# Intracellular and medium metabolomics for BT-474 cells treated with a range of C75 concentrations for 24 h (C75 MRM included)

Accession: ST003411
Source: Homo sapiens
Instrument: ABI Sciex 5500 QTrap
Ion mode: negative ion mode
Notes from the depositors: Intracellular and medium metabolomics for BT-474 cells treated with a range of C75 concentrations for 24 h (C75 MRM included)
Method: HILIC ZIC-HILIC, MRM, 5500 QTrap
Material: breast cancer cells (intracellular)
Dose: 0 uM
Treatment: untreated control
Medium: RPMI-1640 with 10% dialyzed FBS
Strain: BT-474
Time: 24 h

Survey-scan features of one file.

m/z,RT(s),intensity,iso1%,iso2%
408.011,277,4.8e3,-,-
78.960,279,1.4e4,-,-
78.960,281,1.4e4,-,-
408.011,281,6.1e3,-,-
78.960,290,3.5e4,-,-
78.960,293,7.9e2,-,-
408.011,295,9.0e3,-,-
78.960,296,1.3e5,-,-
408.011,296,7.3e3,-,-
78.960,298,1.5e3,-,-
408.011,302,2.9e3,-,-
408.011,302,1.1e3,-,-
78.960,309,3.4e3,-,-
87.009,316,2.7e4,-,-
408.011,321,3.3e3,-,-
78.960,322,7.9e3,-,-
78.960,324,2.4e4,-,-
408.011,325,1.4e4,-,-
408.011,327,2.5e4,-,-
408.011,328,3.0e4,-,-
78.960,329,9.9e4,-,-
408.011,331,4.9e4,-,-
78.960,332,1.4e5,-,-
408.011,333,5.0e4,-,-
78.960,334,1.1e5,-,-
408.011,335,5.3e4,-,-
78.960,336,9.5e4,-,-
78.960,337,5.3e4,-,-
78.960,338,4.5e4,-,-
408.011,338,1.7e4,-,-
78.960,340,3.9e4,-,-
78.960,341,2.4e4,-,-
78.960,344,1.2e4,-,-
78.960,345,1.4e4,-,-
120.012,347,1.0e5,-,-
78.960,348,9.1e3,-,-
408.011,349,3.9e3,-,-
408.011,351,3.3e3,-,-
78.960,352,8.9e3,-,-
79.957,353,6.0e2,-,-
78.960,355,6.8e3,-,-
408.011,356,1.7e3,-,-
78.960,358,4.6e3,-,-
408.011,360,6.0e2,-,-
78.960,362,1.3e4,-,-
78.960,363,1.4e4,-,-
272.900,365,4.9e5,-,-
78.960,365,2.9e4,-,-
408.011,367,4.2e3,-,-
78.960,368,2.2e4,-,-
78.960,370,2.2e4,-,-
78.960,370,1.4e4,-,-
87.009,374,1.7e4,-,-
78.960,374,3.1e3,-,-
88.040,375,4.0e5,-,-
78.960,377,1.3e5,-,-
408.011,377,5.5e4,-,-
408.011,379,5.3e4,-,-
78.960,380,1.4e5,-,-
102.056,381,1.2e7,-,-
128.035,383,6.6e6,-,-
408.011,383,3.2e4,-,-
79.957,388,3.9e6,-,-
408.011,390,6.4e3,-,-
78.960,391,7.7e2,-,-
78.960,393,6.7e2,-,-
88.040,394,7.9e6,-,-
78.960,395,8.1e3,-,-
88.040,396,8.2e6,-,-
115.004,396,2.4e6,-,-
408.011,396,3.0e3,-,-
87.009,397,6.7e3,-,-
115.004,403,9.4e5,-,-
78.960,403,5.0e3,-,-
408.011,403,2.7e3,-,-
408.011,406,2.0e3,-,-
78.960,406,6.5e2,-,-
408.011,410,2.1e3,-,-
99.009,411,3.3e4,-,-
73.033,412,2.6e5,-,-
78.960,415,4.4e3,-,-
78.960,419,4.8e3,-,-
78.960,419,9.3e2,-,-
120.012,421,2.9e4,-,-
79.957,421,9.2e3,-,-
78.960,421,1.4e3,-,-
88.040,423,2.5e5,-,-
128.035,423,2.1e4,-,-
408.011,424,1.5e3,-,-
88.040,425,2.0e5,-,-
102.056,425,1.1e5,-,-
78.960,425,4.2e3,-,-
272.900,428,1.6e3,-,-
78.960,428,1.1e3,-,-
408.011,429,2.0e3,-,-
120.012,431,3.2e4,-,-
74.007,431,9.1e3,-,-
408.011,433,1.1e3,-,-
78.960,434,3.6e3,-,-
115.004,439,1.1e6,-,-
